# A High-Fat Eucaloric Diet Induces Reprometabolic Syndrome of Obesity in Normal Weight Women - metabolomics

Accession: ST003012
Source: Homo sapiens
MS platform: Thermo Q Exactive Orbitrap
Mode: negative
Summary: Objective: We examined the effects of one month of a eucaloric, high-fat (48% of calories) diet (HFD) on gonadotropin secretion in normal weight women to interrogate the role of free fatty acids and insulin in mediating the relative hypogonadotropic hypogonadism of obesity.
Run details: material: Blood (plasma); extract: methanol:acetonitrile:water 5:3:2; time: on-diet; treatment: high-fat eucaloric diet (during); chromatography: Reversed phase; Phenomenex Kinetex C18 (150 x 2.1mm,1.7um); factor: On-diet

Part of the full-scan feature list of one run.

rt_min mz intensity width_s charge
1.44 406.918 2.1e4 3 -
1.44 474.905 2.1e4 2 -
1.44 542.892 1.8e4 2 -
1.44 466.891 1.7e4 2 -
1.44 368.941 1.6e5 4 -
1.44 370.957 9.8e4 3 -
1.44 530.893 2.4e4 2 -
1.44 528.877 1.8e4 2 -
1.44 596.865 1.6e4 2 -
1.45 229.019 4.2e4 2 -
1.45 572.904 3.9e4 2 -
1.45 422.949 3.0e4 3 -
1.45 354.962 2.9e4 4 -
1.45 558.888 2.2e4 2 -
1.45 356.889 1.6e4 3 -
1.46 248.961 2.5e5 5 -
1.46 382.957 1.6e5 4 -
1.46 398.988 1.2e5 5 -
1.46 314.969 1.2e5 4 -
1.46 384.972 1.2e5 4 -
1.46 316.948 9.6e4 4 -
1.46 450.944 9.5e4 4 -
1.46 436.928 9.0e4 3 -
1.46 518.931 7.8e4 3 -
1.46 504.916 7.2e4 3 -
1.46 480.955 6.2e4 5 -
1.46 466.976 5.7e4 5 -
1.46 258.987 5.4e4 6 -
1.46 452.960 5.0e4 3 -
1.46 171.002 4.6e4 8 -
1.46 490.937 3.7e4 3 -
1.46 466.939 3.5e4 3 -
1.46 438.944 3.4e4 3 -
1.46 654.907 3.4e4 3 -
1.46 384.936 3.0e4 4 -
1.46 544.908 2.7e4 2 -
1.46 198.931 2.7e4 10 -
1.46 558.924 2.6e4 3 -
1.46 640.892 1.9e4 2 -
1.46 612.896 1.9e4 2 -
1.46 154.996 1.7e4 3 -
1.46 616.930 1.5e4 4 -
1.46 534.926 1.5e4 2 -
1.46 166.993 4.0e5 6 1
1.46 316.985 3.0e5 5 1
1.46 180.972 2.9e5 5 -
1.46 248.997 2.9e5 7 -
1.46 330.964 2.3e5 6 1
1.46 246.981 1.2e5 6 -
1.46 464.960 9.9e4 4 -
1.46 142.995 9.3e4 18 -
1.46 532.947 8.9e4 4 -
1.46 398.951 7.9e4 5 -
1.46 126.995 6.4e4 3 -
1.46 600.935 5.6e4 4 -
1.46 116.971 5.2e4 7 -
1.46 586.919 4.9e4 3 -
1.46 668.922 3.7e4 4 -
1.46 626.911 2.7e4 2 -
1.46 548.942 2.7e4 4 -
1.46 158.006 2.4e4 8 -
1.46 394.962 2.4e4 6 -
1.46 129.975 2.3e4 4 -
1.46 722.895 2.3e4 2 -
1.46 436.964 2.3e4 3 -
1.46 572.939 2.1e4 3 -
1.46 199.070 2.0e4 7 -
1.46 504.952 2.0e4 3 -
1.47 736.912 1.9e4 2 -
1.48 614.950 7.0e4 4 -
1.48 764.942 3.7e4 3 -
1.48 116.932 2.0e4 2 -
1.48 518.968 1.9e4 3 -
1.49 128.003 3.9e5 3 -
1.49 331.000 3.5e5 7 -
1.49 413.004 1.8e5 6 1
1.49 396.972 1.5e5 5 -
1.49 412.967 1.5e5 5 -
1.49 494.970 1.5e5 6 1
1.49 546.963 1.2e5 4 -
1.49 478.975 1.1e5 6 -
1.49 628.966 9.7e4 5 -
1.49 576.973 8.9e4 7 -
1.49 480.991 8.3e4 5 -
1.49 696.954 7.1e4 4 -
1.49 328.985 6.4e4 5 -
1.49 562.958 5.5e4 4 -
1.49 644.962 5.2e4 3 -
1.49 682.938 4.8e4 4 -
1.49 114.989 3.6e4 7 -
1.49 326.975 3.5e4 9 -
1.49 750.925 3.3e4 4 -
1.49 726.966 3.0e4 2 -
1.49 476.965 2.9e4 6 -
1.49 264.016 2.5e4 11 -
1.49 630.946 2.3e4 3 -
1.49 832.928 2.0e4 2 -
1.49 544.952 1.9e4 4 -
1.49 140.996 1.9e4 5 -
1.49 538.996 1.7e4 2 -
